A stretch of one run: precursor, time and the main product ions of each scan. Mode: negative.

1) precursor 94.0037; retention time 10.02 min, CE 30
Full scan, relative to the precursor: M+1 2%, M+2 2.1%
dominant	94.003; 61.959; 53.422; 52.665

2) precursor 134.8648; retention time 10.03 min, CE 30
intermediate	99.925
dominant	134.865

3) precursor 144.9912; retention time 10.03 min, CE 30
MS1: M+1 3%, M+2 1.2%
minor	83.049; 72.893
dominant	115.920; 80.995

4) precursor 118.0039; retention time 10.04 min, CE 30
minor	100.925
intermediate	118.004
dominant	66.009

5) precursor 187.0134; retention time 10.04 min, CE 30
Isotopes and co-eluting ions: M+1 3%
intermediate	99.873; 86.966; 83.080; 70.071
dominant	164.897; 125.096

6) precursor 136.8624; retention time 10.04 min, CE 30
minor	51.966
intermediate	99.925
dominant	136.862

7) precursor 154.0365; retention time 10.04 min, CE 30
minor	98.088
intermediate	87.999
dominant	127.026; 85.003

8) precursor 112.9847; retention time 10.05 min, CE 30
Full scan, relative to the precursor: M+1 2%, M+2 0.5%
minor	112.985
dominant	68.995

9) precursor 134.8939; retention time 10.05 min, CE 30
minor	99.925
dominant	134.894

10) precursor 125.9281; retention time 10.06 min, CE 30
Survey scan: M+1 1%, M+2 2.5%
minor	92.627; 58.876
dominant	125.928

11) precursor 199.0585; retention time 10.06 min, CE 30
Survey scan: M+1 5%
minor	172.039; 164.957; 164.877; 164.836
intermediate	162.838
dominant	61.987

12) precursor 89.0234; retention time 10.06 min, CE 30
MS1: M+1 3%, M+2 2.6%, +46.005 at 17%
minor	87.141; 57.388; 56.689; 56.361; 53.165
dominant	89.023

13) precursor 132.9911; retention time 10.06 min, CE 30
intermediate	115.920; 112.985
dominant	68.995

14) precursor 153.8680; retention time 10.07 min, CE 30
minor	142.055; 89.895; 74.973; 60.899
intermediate	87.999
dominant	153.868; 127.025; 85.003

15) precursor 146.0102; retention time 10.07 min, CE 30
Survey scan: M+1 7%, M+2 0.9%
minor	146.011
dominant	61.987

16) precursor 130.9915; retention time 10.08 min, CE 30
dominant	61.987

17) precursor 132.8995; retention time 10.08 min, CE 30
minor	115.003
intermediate	132.900; 115.920; 112.985
dominant	68.995

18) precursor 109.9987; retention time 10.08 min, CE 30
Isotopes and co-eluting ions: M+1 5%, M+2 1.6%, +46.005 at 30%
minor	108.318; 82.037; 65.104
dominant	109.999

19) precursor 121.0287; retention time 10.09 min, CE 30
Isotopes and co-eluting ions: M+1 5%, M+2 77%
minor	77.040; 57.041
intermediate	61.987
dominant	121.029

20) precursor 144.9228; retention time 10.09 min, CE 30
minor	130.975; 95.130
dominant	115.920; 80.995

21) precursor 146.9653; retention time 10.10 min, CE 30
dominant	61.987

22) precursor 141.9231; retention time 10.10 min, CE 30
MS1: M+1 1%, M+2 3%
minor	141.923; 100.925
intermediate	109.933
dominant	99.925

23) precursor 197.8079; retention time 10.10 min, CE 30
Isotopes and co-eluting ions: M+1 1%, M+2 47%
minor	89.907
intermediate	197.808; 164.914; 164.890; 160.842; 137.903
dominant	162.839; 61.987

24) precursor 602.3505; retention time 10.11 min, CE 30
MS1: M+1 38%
minor	199.893; 105.991; 91.994; 89.865
intermediate	431.992; 164.887
dominant	61.987

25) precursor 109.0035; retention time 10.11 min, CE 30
intermediate	53.940
dominant	89.863; 81.992; 77.907; 66.009; 61.008

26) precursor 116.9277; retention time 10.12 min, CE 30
minor	100.925; 90.009; 73.028; 66.009
intermediate	99.925
dominant	116.928

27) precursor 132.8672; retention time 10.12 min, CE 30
intermediate	115.920; 112.985
dominant	132.867; 68.995

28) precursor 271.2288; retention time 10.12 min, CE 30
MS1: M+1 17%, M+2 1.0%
minor	224.748; 164.944; 164.884; 164.867; 95.945
dominant	271.229; 225.223

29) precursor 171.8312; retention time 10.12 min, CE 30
intermediate	171.832; 164.891; 154.947
dominant	136.863; 134.865

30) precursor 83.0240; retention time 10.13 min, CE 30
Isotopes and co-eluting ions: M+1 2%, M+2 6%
minor	76.220; 66.958; 58.325; 57.288; 53.165
dominant	83.024

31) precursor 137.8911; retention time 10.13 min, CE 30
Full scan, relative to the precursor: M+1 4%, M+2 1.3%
intermediate	108.021; 96.959
dominant	137.891

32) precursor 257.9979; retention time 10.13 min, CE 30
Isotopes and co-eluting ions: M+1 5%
intermediate	168.103; 164.894; 147.855
dominant	237.992

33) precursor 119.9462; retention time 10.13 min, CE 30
minor	101.756; 95.888; 65.388; 55.136
dominant	61.987

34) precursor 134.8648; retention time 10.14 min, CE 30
intermediate	99.925
dominant	134.865

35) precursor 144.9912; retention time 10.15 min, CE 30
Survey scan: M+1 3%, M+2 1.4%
minor	126.876; 90.944; 76.094
dominant	115.920; 80.995

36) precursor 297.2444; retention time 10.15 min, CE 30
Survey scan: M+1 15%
minor	173.138; 138.157; 100.950; 62.894
intermediate	251.240; 164.902; 68.995
dominant	297.245; 112.985

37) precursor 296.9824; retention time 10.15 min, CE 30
minor	164.950; 60.073
intermediate	251.240; 164.896
dominant	112.985; 68.995

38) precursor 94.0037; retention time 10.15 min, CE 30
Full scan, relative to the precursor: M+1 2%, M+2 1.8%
intermediate	58.104
dominant	94.004; 87.446; 80.641; 62.681; 52.107

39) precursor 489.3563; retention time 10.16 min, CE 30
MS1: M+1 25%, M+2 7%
minor	70.923; 70.881; 52.897
intermediate	431.992; 164.895
dominant	61.987

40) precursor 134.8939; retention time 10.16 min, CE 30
minor	99.925
dominant	134.894

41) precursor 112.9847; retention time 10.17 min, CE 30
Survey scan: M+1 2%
minor	112.985
dominant	68.995

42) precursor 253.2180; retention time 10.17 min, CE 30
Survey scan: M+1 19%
minor	164.901; 164.889; 164.869; 164.846; 63.916
dominant	253.218

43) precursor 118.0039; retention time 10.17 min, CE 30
minor	100.925; 98.932
intermediate	118.004
dominant	66.009

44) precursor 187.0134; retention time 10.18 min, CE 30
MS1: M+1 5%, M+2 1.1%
intermediate	158.292; 125.097; 95.501; 70.268
dominant	164.945; 164.896

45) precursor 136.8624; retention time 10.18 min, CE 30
minor	125.001; 107.994; 93.033; 66.008; 65.014
intermediate	99.925
dominant	136.862

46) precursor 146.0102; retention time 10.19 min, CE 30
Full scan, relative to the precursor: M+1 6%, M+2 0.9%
dominant	61.987

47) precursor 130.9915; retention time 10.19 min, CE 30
dominant	61.987

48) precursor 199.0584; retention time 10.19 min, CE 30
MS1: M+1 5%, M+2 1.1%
minor	164.892
dominant	61.987

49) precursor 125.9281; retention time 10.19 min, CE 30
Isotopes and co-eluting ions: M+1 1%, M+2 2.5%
minor	80.636; 65.870; 58.303
dominant	125.928

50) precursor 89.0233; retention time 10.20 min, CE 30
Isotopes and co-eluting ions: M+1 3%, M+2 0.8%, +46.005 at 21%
minor	86.659; 75.755; 66.460; 58.007
dominant	89.023

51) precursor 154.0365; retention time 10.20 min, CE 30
minor	98.008; 56.044; 50.006
intermediate	87.999
dominant	127.025; 85.003

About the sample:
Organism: Homo sapiens
MS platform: Thermo Q Exactive Orbitrap
Method: negative mode, reversed phase
Material: cultured cells
Time: 24 h
Treatment: normoxia (control)
Strain: T24 bladder cancer cell line
Sample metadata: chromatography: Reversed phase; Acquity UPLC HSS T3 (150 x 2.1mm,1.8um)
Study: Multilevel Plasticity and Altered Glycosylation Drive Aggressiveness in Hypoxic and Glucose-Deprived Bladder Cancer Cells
